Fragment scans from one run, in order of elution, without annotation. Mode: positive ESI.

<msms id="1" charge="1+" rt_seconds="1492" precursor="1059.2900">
<masses>281.0329 282.0584 283.0713 284.0420 343.0370 355.0473 356.0586 357.0617 358.0699 359.0651 429.0444 430.0836 431.0598 432.0972 504.1078 505.0945 506.0627 507.0627</masses>
<heights>42 31 42 19 19 66 69 100 62 28 23 30 43 34 21 29 35 18</heights>
</msms>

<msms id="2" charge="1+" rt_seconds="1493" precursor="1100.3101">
<masses>354.9742 533.0601 748.3500 762.4718 790.5332 866.8495 878.0295 982.3798 1011.8892 1012.9911 1015.1773 1046.5825 1051.0396 1069.5865 1082.8015 1091.4340 1094.5248 1095.5072</masses>
<heights>21 21 15 13 37 22 11 38 64 48 17 13 100 13 33 23 42 13</heights>
</msms>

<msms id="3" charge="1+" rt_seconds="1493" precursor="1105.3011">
<masses>465.4487 673.6796 701.0770 760.5513 761.6251 762.6095 988.5361 990.4617 1024.7117 1046.7018 1047.4664 1048.8988 1057.1355 1060.6195 1075.8091 1076.9880 1087.6667 1089.7664</masses>
<heights>37 47 47 83 100 46 30 39 36 57 30 31 33 45 59 25 44 61</heights>
</msms>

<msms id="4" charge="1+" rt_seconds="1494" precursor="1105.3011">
<masses>465.5596 673.5546 759.4586 760.3904 761.4634 762.5816 943.3785 988.8441 989.7024 1044.4095 1046.6709 1055.2941 1056.1650 1063.2177 1069.9990 1074.7947 1075.8365 1087.6377</masses>
<heights>24 11 34 100 17 8 8 11 14 9 11 13 16 9 16 18 9 21</heights>
</msms>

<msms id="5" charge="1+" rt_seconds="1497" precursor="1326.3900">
<masses>149.0442 163.0603 207.0310 207.0678 208.0672 209.0658 221.0839 223.0634 224.0657 225.0452 237.0788 238.0792 239.0750 240.0773 281.0506 311.0974 312.0970 689.1038</masses>
<heights>3 5 3 7 2 1 3 8 2 4 100 33 23 3 3 5 2 2</heights>
</msms>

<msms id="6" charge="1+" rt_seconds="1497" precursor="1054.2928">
<masses>147.0654 149.0443 207.0312 221.0838 222.0844 225.0426 239.0930 266.9986 281.0504 282.0510 285.0087 299.0609 341.0171 342.0175 355.0688 356.0688 359.0275 415.0349</masses>
<heights>35 56 29 100 21 41 18 28 96 29 26 44 70 31 87 47 23 28</heights>
</msms>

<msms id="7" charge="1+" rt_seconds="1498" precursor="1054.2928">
<masses>147.0651 149.0444 207.0316 221.0837 225.0421 239.0941 266.9979 281.0503 285.0091 299.0606 326.9651 341.0168 344.9759 355.0687 359.0273 400.9832 415.0352 429.0872</masses>
<heights>27 48 26 92 37 15 28 100 27 43 13 73 9 98 28 22 36 12</heights>
</msms>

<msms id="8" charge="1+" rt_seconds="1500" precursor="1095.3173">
<masses>502.4523 669.3487 674.6585 699.6632 710.6157 760.3735 786.2625 787.6575 815.6940 920.6807 980.4058 1001.9915 1030.8368 1035.5831 1038.8284 1050.5792 1075.8833 1078.6962</masses>
<heights>22 25 29 23 36 40 61 25 100 39 61 52 54 20 54 28 76 97</heights>
</msms>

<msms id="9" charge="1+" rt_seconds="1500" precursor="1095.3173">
<masses>428.2098 512.1786 729.8546 770.3180 785.4498 787.3063 813.6313 838.7286 865.6191 894.6155 921.5844 977.4604 1009.5464 1010.3768 1023.8240 1035.7264 1064.5458 1074.7186</masses>
<heights>69 61 40 40 90 57 78 45 59 65 61 29 30 32 63 100 30 82</heights>
</msms>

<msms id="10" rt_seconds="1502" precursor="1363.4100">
<masses>711.9323 752.4685 795.4600 945.5261 958.7443 1071.0354 1127.6598 1134.1700 1274.8560 1278.2217 1303.6754 1304.5245 1306.2437 1309.7341 1314.9241 1328.4618 1345.0542 1346.0662</masses>
<heights>24 35 27 25 23 22 21 58 100 20 34 28 21 32 27 23 52 21</heights>
</msms>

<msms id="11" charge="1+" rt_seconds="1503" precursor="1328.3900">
<masses>981.3087 982.3875 983.3184 1054.5615 1055.3737 1056.1777 1057.1799 1264.4048 1265.3495 1277.4482 1278.6799 1279.3031</masses>
<heights>2 2 2 3 3 3 3 2 1 6 46 100</heights>
</msms>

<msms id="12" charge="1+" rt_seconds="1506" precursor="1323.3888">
<masses>311.0813 355.0940 607.1951 672.5734 673.6558 830.2786 977.1871 978.2057 1051.1979 1052.2535 1272.8608 1274.0933</masses>
<heights>2 1 1 22 24 2 1 3 3 8 5 100</heights>
</msms>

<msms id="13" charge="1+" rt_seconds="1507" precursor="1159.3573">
<masses>236.9756 238.0571 281.0627 311.1103 312.0513 340.9999 354.9913 385.0965 429.0064 431.0472 447.1034 459.0693 460.2083 533.1277 608.2458 609.2559 1053.2725 1128.1559</masses>
<heights>100 48 28 16 17 23 20 35 32 16 15 22 18 22 28 20 27 18</heights>
</msms>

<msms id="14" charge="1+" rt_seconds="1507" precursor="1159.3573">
<masses>237.0648 238.1284 281.0520 311.1238 341.1872 355.0734 371.1025 385.0592 429.2503 445.1899 458.8983 503.0274 607.2698 608.2629 756.2654 904.0272 977.1680 1127.3837</masses>
<heights>100 22 22 28 10 13 27 10 25 26 10 14 14 23 10 14 8 10</heights>
</msms>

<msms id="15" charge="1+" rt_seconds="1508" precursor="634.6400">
<masses>95.0851 109.1011 252.2681 253.2715 254.2752 264.2682 265.2715 266.2742 282.2786 283.2820 284.2845 368.3879 369.3908 370.3942 604.6301 615.6257 616.6354 634.6452</masses>
<heights>1 1 10 12 3 75 100 27 15 24 7 8 3 2 1 1 16 8</heights>
</msms>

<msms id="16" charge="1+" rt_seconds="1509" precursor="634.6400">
<masses>252.2433 253.2253 264.2373 265.2159 266.2028 282.2002 283.2332 284.2121 368.3556 369.3639 370.3189 603.6594 604.5711 614.6496 615.7751 616.5604 617.2175</masses>
<heights>2 1 45 56 26 5 6 4 3 4 2 3 14 2 25 100 2</heights>
</msms>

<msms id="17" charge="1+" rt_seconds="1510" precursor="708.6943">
<masses>323.1447 341.3665 409.3794 411.4315 435.4068 582.4092 632.6237 648.6147 649.9417 650.6928 652.1769 654.5397 655.6012 663.4950 672.7838 673.6675 690.6159 691.5859</masses>
<heights>4 8 5 9 5 5 71 4 10 100 4 6 7 7 5 16 53 20</heights>
</msms>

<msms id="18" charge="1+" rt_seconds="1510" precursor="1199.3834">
<masses>447.2499 576.2839 778.5276 782.3823 807.4124 852.3581 896.4581 913.7811 1037.7343 1110.9724 1115.5502 1144.3337 1147.5386 1160.8148 1164.3002 1167.5773 1181.6401 1182.7988</masses>
<heights>12 7 14 13 8 17 9 12 11 32 11 16 10 18 8 23 13 100</heights>
</msms>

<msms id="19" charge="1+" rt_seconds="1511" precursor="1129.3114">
<masses>147.0653 149.0445 207.0319 221.0839 225.0424 266.9985 281.0507 282.0511 285.0091 299.0609 341.0171 342.0175 343.0153 355.0690 356.0700 357.0669 359.0276 415.0357</masses>
<heights>38 61 37 100 47 33 95 28 27 39 76 30 26 76 30 26 33 21</heights>
</msms>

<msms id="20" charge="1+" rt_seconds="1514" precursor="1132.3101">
<masses>147.0652 149.0445 207.0317 221.0838 222.0840 223.0800 225.0421 281.0505 282.0505 283.0475 285.0081 299.0607 341.0173 342.0185 343.0148 355.0687 356.0702 357.0663</masses>
<heights>45 70 26 100 30 33 41 72 36 45 25 32 59 34 48 59 36 47</heights>
</msms>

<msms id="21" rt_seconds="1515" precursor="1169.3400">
<masses>997.8314 1116.5841 1118.7699 1119.5420 1142.5612 1144.8041 1163.1705</masses>
<heights>82 48 55 67 36 100 53</heights>
</msms>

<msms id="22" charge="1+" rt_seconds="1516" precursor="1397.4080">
<masses>163.0608 207.0681 221.0810 223.0637 225.0429 237.0787 238.0793 239.0758 251.2340 281.0504 311.0949 378.8827 571.9393 613.5212 647.1595 669.5934 905.8774 1041.7699</masses>
<heights>4 8 3 10 3 100 18 12 3 4 4 2 2 2 2 2 2 3</heights>
</msms>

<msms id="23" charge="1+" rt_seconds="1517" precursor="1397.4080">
<masses>149.0435 163.0600 207.0308 207.0682 221.0797 223.0627 237.0788 238.0789 249.3123 268.3344 311.0979 355.0694 385.9685 667.6342 669.6029 799.0208 810.7028 1134.0995</masses>
<heights>3 4 4 11 3 11 100 16 2 2 5 2 2 2 2 2 2 2</heights>
</msms>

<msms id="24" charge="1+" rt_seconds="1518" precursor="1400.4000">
<masses>163.0599 172.1408 207.0672 211.8994 223.0632 237.0787 238.0800 239.0748 240.0770 255.0278 327.8834 446.1793 485.2300 775.5406 1103.1306</masses>
<heights>7 4 10 4 10 100 30 21 4 4 4 4 4 3 3</heights>
</msms>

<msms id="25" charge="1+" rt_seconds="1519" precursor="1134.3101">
<masses>269.0386 281.0590 282.0603 283.0499 342.0176 343.0450 344.0125 355.0709 356.1237 357.0874 358.0813 359.0662 429.0803 430.1127 431.0965 432.0902 433.0770 434.0771</masses>
<heights>20 25 21 31 21 36 21 47 49 81 49 32 32 49 100 58 50 21</heights>
</msms>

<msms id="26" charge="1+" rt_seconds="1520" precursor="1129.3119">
<masses>147.0654 149.0445 207.0320 221.0838 225.0426 266.9991 281.0507 282.0510 283.0473 285.0085 299.0609 341.0169 342.0181 343.0137 355.0689 356.0707 357.0663 359.0282</masses>
<heights>30 50 34 100 43 25 88 23 19 20 31 63 22 20 69 28 21 33</heights>
</msms>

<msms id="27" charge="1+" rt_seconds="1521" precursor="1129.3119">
<masses>147.0652 149.0445 207.0317 221.0837 222.0843 225.0423 266.9980 281.0503 282.0512 285.0089 299.0609 341.0171 342.0179 355.0686 356.0687 359.0270 400.9826 415.0343</masses>
<heights>28 52 31 100 18 45 32 79 22 27 34 71 30 69 30 30 17 23</heights>
</msms>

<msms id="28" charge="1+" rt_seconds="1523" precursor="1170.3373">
<masses>421.3671 685.5548 990.6891 1114.3306 1117.1057 1137.6428 1146.5818 1151.7485 1153.2104 1155.8430 1157.3724</masses>
<heights>43 83 66 46 78 100 46 53 58 27 42</heights>
</msms>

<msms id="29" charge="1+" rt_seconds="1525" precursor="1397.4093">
<masses>147.1308 163.0595 207.0675 223.0636 237.0790 238.0792 239.0746 277.0656 290.7989 345.7100 422.7534 478.5240 479.7711 595.2649 644.8018 776.9786 796.0135 907.2767</masses>
<heights>4 5 8 10 100 22 6 4 3 4 4 3 4 4 4 3 3 3</heights>
</msms>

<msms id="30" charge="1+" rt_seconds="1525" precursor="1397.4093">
<masses>607.1669 904.2056 977.1375 978.3334 1051.3046 1052.2119 1125.9877 1308.9764 1346.6997 1347.5845 1348.2428 1348.9709</masses>
<heights>2 1 1 1 2 4 14 1 6 22 100 1</heights>
</msms>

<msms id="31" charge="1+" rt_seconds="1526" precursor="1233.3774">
<masses>90.1105 149.0445 163.0603 207.0313 207.0682 208.0676 221.0839 222.0800 223.0635 225.0418 237.0787 238.0789 239.0755 281.0502 290.3207 311.0991 361.7800 892.2762</masses>
<heights>1 3 3 3 8 2 4 1 7 3 100 21 10 5 1 5 1 2</heights>
</msms>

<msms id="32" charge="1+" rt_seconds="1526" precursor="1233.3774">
<masses>281.0651 311.0960 312.0891 313.0841 341.0815 355.0167 357.0483 371.0793 430.1755 445.0063 459.0826 533.0784 831.2082 905.1595 978.9753 1053.1818 1127.3137 1202.3020</masses>
<heights>30 100 36 23 28 59 40 44 25 39 23 26 26 30 36 37 34 34</heights>
</msms>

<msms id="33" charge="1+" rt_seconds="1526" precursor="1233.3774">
<masses>281.1356 311.0670 312.0740 341.0220 355.0959 355.9744 371.0750 372.0256 385.0982 429.1039 459.0481 503.1005 607.1746 681.1215 756.1953 904.1382 978.1507 1126.2151</masses>
<heights>35 100 27 43 83 46 31 34 49 68 29 32 29 33 27 49 42 30</heights>
</msms>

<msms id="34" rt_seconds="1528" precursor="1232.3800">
<masses>281.1121 311.1697 341.1107 355.1008 371.1371 385.0435 428.9589 459.1625 503.0465 533.1253 607.1317 681.1204 755.1862 829.1686 903.2770 977.1238 1125.2057 1200.2300</masses>
<heights>35 69 57 100 40 41 45 23 24 25 31 55 29 26 28 27 27 23</heights>
</msms>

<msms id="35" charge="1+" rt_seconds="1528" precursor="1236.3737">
<masses>112.8614 151.8087 187.8422 193.0294 203.9458 207.0244 209.9592 223.0639 237.0788 238.0790 239.0750 821.8776</masses>
<heights>4 5 4 4 5 5 4 6 100 32 31 5</heights>
</msms>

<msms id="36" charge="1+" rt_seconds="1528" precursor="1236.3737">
<masses>281.9034 311.1015 312.3079 313.2270 341.0651 356.1165 431.0970 432.2816 445.1776 448.2592 461.2573 535.3613 611.3503 981.2927 1055.2866 1066.6627 1152.0553 1203.1320</masses>
<heights>39 89 63 80 55 89 49 94 40 38 38 54 37 100 69 43 45 53</heights>
</msms>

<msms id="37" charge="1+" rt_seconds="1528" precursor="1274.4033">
<masses>263.1177 583.5299 1006.6234 1023.8252 1113.1232 1141.7687 1190.7195 1215.8987 1217.0138 1221.9694 1223.6018 1224.8591 1237.2117 1237.9584 1240.4741 1246.2687 1256.7506 1262.4554</masses>
<heights>16 21 26 40 13 15 17 18 42 100 39 17 13 19 54 20 75 14</heights>
</msms>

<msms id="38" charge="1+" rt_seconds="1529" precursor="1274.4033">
<masses>552.3423 630.4479 697.9650 833.6748 1134.8673 1155.2579 1157.0775 1188.7642 1189.4453 1216.7543 1220.0090 1224.1433 1224.8878 1237.9423 1239.0021 1252.1598 1255.8031 1256.9664</masses>
<heights>14 26 13 17 33 32 32 16 96 21 13 37 16 21 22 34 78 100</heights>
</msms>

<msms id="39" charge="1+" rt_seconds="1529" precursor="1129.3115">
<masses>147.0655 149.0445 207.0314 221.0840 222.0841 225.0421 266.9987 281.0508 282.0512 285.0098 299.0597 341.0173 342.0183 343.0158 355.0693 356.0704 357.0680 359.0264</masses>
<heights>43 54 36 100 23 39 34 92 24 37 33 83 30 25 63 27 22 25</heights>
</msms>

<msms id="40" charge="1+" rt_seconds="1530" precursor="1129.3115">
<masses>147.0651 149.0444 207.0320 221.0839 222.0847 225.0425 239.0943 266.9989 281.0503 282.0509 285.0089 299.0611 341.0169 342.0171 355.0690 356.0702 359.0274 415.0341</masses>
<heights>33 53 30 100 20 48 20 27 96 22 25 36 89 34 82 33 33 18</heights>
</msms>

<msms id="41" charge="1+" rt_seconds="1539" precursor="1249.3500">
<masses>250.2651 296.2043 641.6442 672.5878 756.2422 816.5796 966.8418 1133.7748 1142.1575 1160.3817 1190.9492 1193.6577 1200.3685 1201.5281 1206.6917 1230.7722 1231.7443</masses>
<heights>11 19 12 61 15 31 23 27 27 35 28 12 74 19 16 43 100</heights>
</msms>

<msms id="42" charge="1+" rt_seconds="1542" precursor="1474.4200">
<masses>371.8853 684.1862 829.2723 907.1072 937.5419 980.5253 1103.0504 1174.9584 1202.2378 1203.1023 1353.2198 1410.9863 1415.3148 1422.8328 1424.1136 1425.2799 1455.6729 1456.9225</masses>
<heights>2 4 2 3 3 2 2 2 3 8 2 3 3 3 4 100 2 4</heights>
</msms>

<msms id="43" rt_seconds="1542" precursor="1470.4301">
<masses>502.9513 829.1838 876.5999 1099.0214 1125.4922 1199.4919 1349.2141 1406.8827 1408.3380 1420.6377 1421.3218 1422.2584 1433.3198 1437.0643 1446.4600</masses>
<heights>2 7 3 7 6 8 5 5 2 41 100 5 3 2 6</heights>
</msms>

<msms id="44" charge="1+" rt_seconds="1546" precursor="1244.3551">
<masses>609.3527 756.7855 895.6564 1185.7548 1191.2118 1202.5421 1207.9835 1222.5667 1227.1515 1227.9437 1229.9084 1235.5428</masses>
<heights>17 14 29 13 21 37 42 8 100 75 34 56</heights>
</msms>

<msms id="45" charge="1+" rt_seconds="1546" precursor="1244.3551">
<masses>541.2048 685.5839 755.2740 779.5793 911.4382 914.8578 969.6943 1111.8638 1167.6084 1189.7137 1196.8689 1197.6157 1207.0302 1225.8318 1226.9412</masses>
<heights>33 6 28 13 21 14 6 14 7 9 7 19 25 100 31</heights>
</msms>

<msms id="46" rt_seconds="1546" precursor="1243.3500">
<masses>657.2851 895.8444 910.5412 1111.0063 1113.8468 1127.5281 1154.8290 1183.8398 1189.8115 1193.5437 1208.7831 1209.8691 1211.8131 1224.8231 1225.8822 1226.6792 1227.8396 1235.3035</masses>
<heights>3 7 4 9 6 7 5 9 4 6 10 19 6 77 100 4 6 5</heights>
</msms>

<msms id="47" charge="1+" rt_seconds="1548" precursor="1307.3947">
<masses>153.9577 196.8452 207.0679 223.0629 237.0787 238.0797 239.0751 251.0538 311.0965 313.1794 323.1771 373.2592 509.1769 650.2067 783.9668 787.5430 995.8638 1054.2191</masses>
<heights>3 3 6 8 100 18 12 4 4 4 4 4 3 4 4 4 4 4</heights>
</msms>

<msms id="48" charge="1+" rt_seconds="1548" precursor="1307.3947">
<masses>282.9636 297.0343 311.1689 312.0569 355.1155 371.2116 385.1416 429.1812 430.1281 535.2964 681.2284 683.0973 831.1971 904.3491 1053.1744 1127.1117 1187.0435 1245.6641</masses>
<heights>33 37 40 32 52 38 41 74 55 37 50 76 66 71 100 75 48 38</heights>
</msms>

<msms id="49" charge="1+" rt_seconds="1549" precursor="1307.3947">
<masses>311.0545 312.1676 340.9958 355.0114 385.1626 429.1342 430.1115 445.1708 458.8973 533.0767 607.0388 681.9943 755.2551 904.1481 978.1059 1126.2463 1249.4303 1289.9055</masses>
<heights>97 39 59 61 43 100 42 39 62 44 79 33 29 42 33 69 27 31</heights>
</msms>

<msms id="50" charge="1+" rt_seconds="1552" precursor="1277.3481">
<masses>147.0652 149.0446 207.0316 221.0839 225.0427 239.0952 266.9992 281.0508 282.0496 285.0094 299.0603 341.0171 342.0176 355.0692 356.0713 359.0274 400.9809 415.0344</masses>
<heights>23 56 28 100 47 22 22 72 22 27 39 57 22 52 20 26 19 18</heights>
</msms>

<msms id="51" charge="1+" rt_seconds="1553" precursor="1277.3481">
<masses>147.0653 149.0445 207.0318 221.0838 225.0423 239.0950 266.9982 281.0503 282.0514 285.0092 299.0608 341.0168 342.0172 355.0687 356.0695 359.0276 400.9830 415.0359</masses>
<heights>31 52 31 93 51 19 31 100 24 23 38 72 21 60 25 26 22 22</heights>
</msms>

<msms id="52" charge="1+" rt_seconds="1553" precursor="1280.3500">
<masses>147.0654 149.0445 207.0320 221.0838 222.0846 225.0422 266.9977 281.0506 282.0496 283.0482 299.0607 341.0165 342.0174 343.0150 355.0693 356.0698 357.0676 359.0285</masses>
<heights>47 67 31 100 33 46 24 89 36 44 35 52 25 35 50 34 28 25</heights>
</msms>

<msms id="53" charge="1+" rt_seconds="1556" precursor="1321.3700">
<masses>359.0710 897.8876 899.6111 1266.4661 1284.1710 1302.6978</masses>
<heights>34 27 100 49 36 74</heights>
</msms>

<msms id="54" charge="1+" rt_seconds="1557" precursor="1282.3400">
<masses>281.0066 283.0822 326.9220 340.9499 341.9850 355.0262 356.0229 357.0873 358.0027 359.0944 429.0179 430.0066 431.0220 432.0167 432.9780 505.0587 506.0186 507.1295</masses>
<heights>33 32 35 34 33 54 65 98 33 30 30 41 100 64 40 39 35 30</heights>
</msms>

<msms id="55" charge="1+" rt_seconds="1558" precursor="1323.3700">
<masses>341.0904 525.0578 533.2134 805.1902 821.5778 829.1966 937.8196 1052.3130 1092.1973 1206.9666 1240.6681 1263.4327 1274.0719 1294.9884 1304.0718 1307.9556 1309.3746 1312.5116</masses>
<heights>19 11 23 25 21 10 32 11 17 13 57 25 100 20 13 17 11 14</heights>
</msms>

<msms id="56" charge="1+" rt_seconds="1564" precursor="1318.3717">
<masses>1269.0277 1271.9515 1279.7202 1281.3666 1292.2026 1301.6536</masses>
<heights>100 26 33 87 89 67</heights>
</msms>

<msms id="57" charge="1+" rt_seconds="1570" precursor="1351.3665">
<masses>147.0654 149.0445 207.0322 221.0839 222.0837 225.0425 239.0937 266.9983 281.0500 282.0532 285.0089 299.0613 341.0170 342.0177 355.0688 356.0687 359.0270 415.0355</masses>
<heights>37 64 38 100 21 50 16 35 94 19 29 47 85 18 53 23 30 17</heights>
</msms>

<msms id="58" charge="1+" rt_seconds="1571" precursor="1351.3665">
<masses>147.0653 149.0444 207.0315 221.0838 225.0422 239.0939 266.9984 281.0503 282.0504 285.0087 299.0608 341.0164 342.0182 355.0685 356.0693 359.0268 400.9840 415.0364</masses>
<heights>31 51 41 97 53 24 33 100 19 27 44 71 27 75 20 34 23 22</heights>
</msms>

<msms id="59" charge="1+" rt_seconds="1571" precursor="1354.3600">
<masses>147.0648 149.0444 207.0316 221.0839 222.0851 225.0421 266.9984 281.0504 282.0513 283.0481 285.0088 299.0606 341.0169 342.0169 343.0151 355.0689 356.0713 357.0680</masses>
<heights>34 61 37 100 29 51 32 85 33 31 23 33 59 34 34 44 23 25</heights>
</msms>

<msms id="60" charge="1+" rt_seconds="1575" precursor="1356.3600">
<masses>92.0812 221.0831 222.0838 223.0794 225.0424 281.0488 283.0461 284.0460 342.0171 343.0172 344.0146 524.5458 539.7587 802.1811 1011.4713 1015.8775 1055.4850 1212.8003</masses>
<heights>38 96 48 59 79 100 84 39 49 85 52 40 42 41 40 48 43 37</heights>
</msms>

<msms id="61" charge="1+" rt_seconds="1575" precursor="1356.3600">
<masses>281.0941 327.0635 341.0514 342.0776 342.9324 355.0668 356.2034 357.1144 359.0576 429.0045 430.0566 431.0368 432.0445 433.0515 503.0412 504.0785 505.0449 506.0721</masses>
<heights>21 34 29 24 31 55 68 72 36 59 50 100 52 36 20 24 26 31</heights>
</msms>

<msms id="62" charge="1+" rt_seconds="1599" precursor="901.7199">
<masses>572.5613 595.4792 597.4944 598.5180 599.5178 600.5356 601.5293 602.5233 619.5372 621.4791 622.4499 623.4653 644.4843 645.4940 647.5161 883.7491 884.7291</masses>
<heights>2 1 1 1 8 1 2 1 12 100 8 12 2 1 1 3 2</heights>
</msms>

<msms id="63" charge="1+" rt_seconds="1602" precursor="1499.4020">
<masses>325.1012 326.0538 327.1146 340.9995 342.1403 355.1090 356.1566 372.2286 415.1014 429.0486 430.1691 503.0685 504.1343 577.5743 637.0922 1094.4590 1244.2343 1464.7103</masses>
<heights>17 12 11 50 33 84 40 9 19 100 29 39 16 14 7 9 9 7</heights>
</msms>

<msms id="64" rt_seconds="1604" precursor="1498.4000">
<masses>325.1039 341.1448 355.0901 358.8908 369.0521 414.9308 428.9323 503.0654 577.1566 1168.4369 1184.6046 1243.1188 1447.0804 1450.8256 1463.9197 1464.7700 1472.3254 1480.7222</masses>
<heights>7 42 83 6 10 25 100 37 10 4 5 6 10 9 17 4 9 4</heights>
</msms>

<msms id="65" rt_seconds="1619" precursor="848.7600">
<masses>547.4564 548.4259 549.4295 550.4333 551.4201 573.4404 574.4673 575.4280 576.4532 577.4450 579.4965 601.5366 602.4901 603.4464 604.4839 813.6565 830.7933 831.6691</masses>
<heights>13 45 65 76 73 16 58 87 59 67 3 10 34 49 4 14 9 100</heights>
</msms>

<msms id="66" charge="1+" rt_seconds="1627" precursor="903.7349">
<masses>597.4625 599.4620 600.5039 601.4917 602.4682 603.4883 604.4997 605.4940 621.4459 622.4783 623.4523 624.4390 625.4786 647.4438 649.4491 885.6864 886.7921</masses>
<heights>2 6 1 10 4 5 4 3 71 6 100 6 10 2 1 8 4</heights>
</msms>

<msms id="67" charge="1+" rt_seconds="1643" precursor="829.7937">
<masses>95.0850 97.1010 109.1008 111.1166 121.1007 123.1165 135.1166 137.1319 149.1318 207.2105 225.2206 254.2852 272.2958 299.2565 523.4707 524.4738 570.5452</masses>
<heights>7 1 4 2 2 3 2 2 1 1 10 2 7 2 43 1 100</heights>
</msms>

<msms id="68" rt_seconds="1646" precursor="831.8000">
<masses>501.3986 523.4279 524.4179 525.4227 549.4604 570.4664 571.5134 572.4809 575.4324 577.4717 603.4503 813.6263 814.7042</masses>
<heights>2 11 37 35 9 25 84 100 17 7 6 3 10</heights>
</msms>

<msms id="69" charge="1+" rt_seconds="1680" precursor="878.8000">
<masses>575.5223 576.4808 577.5341 578.5225 579.4797 580.5036 581.5068 603.5156 604.5234 605.5068 606.5285 607.5692 843.7244 860.8252 861.7302</masses>
<heights>3 11 38 100 99 12 12 14 57 66 1 2 1 2 20</heights>
</msms>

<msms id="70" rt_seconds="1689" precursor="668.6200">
<masses>148.0893 161.1287 191.1365 258.1921 275.1905 285.2347 311.2981 369.3220 370.3056 371.3023 650.5176 651.6434 659.5812</masses>
<heights>1 1 2 1 1 2 1 50 100 96 5 9 1</heights>
</msms>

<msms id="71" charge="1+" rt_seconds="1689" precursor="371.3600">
<masses>135.0680 147.0124 148.0715 149.0680 161.0963 162.0909 190.1558 204.1534 216.1905 234.2715 243.1981 244.2264 245.2225 258.2552 259.2444 260.2580 274.2690 288.2821</masses>
<heights>38 45 34 40 36 41 40 34 53 35 50 100 39 60 47 65 46 42</heights>
</msms>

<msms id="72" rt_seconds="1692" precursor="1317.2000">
<masses>362.0027 847.7231 1101.9543 1184.9567 1227.1445 1257.2157 1258.2330 1259.4758 1264.4985 1267.7288 1274.2040 1274.8396 1278.2020 1280.1746 1281.8634 1298.9159 1299.8958 1307.4865</masses>
<heights>7 5 15 31 15 7 7 11 12 5 13 9 9 11 17 100 77 13</heights>
</msms>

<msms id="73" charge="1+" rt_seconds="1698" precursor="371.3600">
<masses>134.9832 136.0779 148.0659 149.0510 161.1475 162.1411 163.1388 176.1328 190.1240 204.1175 234.1271 244.2371 245.1473 258.1477 259.2600 261.1871 274.3070 289.2747</masses>
<heights>69 45 42 41 46 75 47 40 46 71 65 100 59 43 64 52 41 50</heights>
</msms>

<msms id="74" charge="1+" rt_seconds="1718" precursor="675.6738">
<masses>114.1563 118.0793 161.1328 216.1881 224.7498 227.8646 305.2442 306.2476 307.2500 369.3534 370.3519 371.3589 389.3387 448.0929 450.3448 547.8541 610.6813</masses>
<heights>7 7 10 5 6 6 71 100 39 11 16 13 7 9 7 6 7</heights>
</msms>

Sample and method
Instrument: LTQ Velos ETD
Study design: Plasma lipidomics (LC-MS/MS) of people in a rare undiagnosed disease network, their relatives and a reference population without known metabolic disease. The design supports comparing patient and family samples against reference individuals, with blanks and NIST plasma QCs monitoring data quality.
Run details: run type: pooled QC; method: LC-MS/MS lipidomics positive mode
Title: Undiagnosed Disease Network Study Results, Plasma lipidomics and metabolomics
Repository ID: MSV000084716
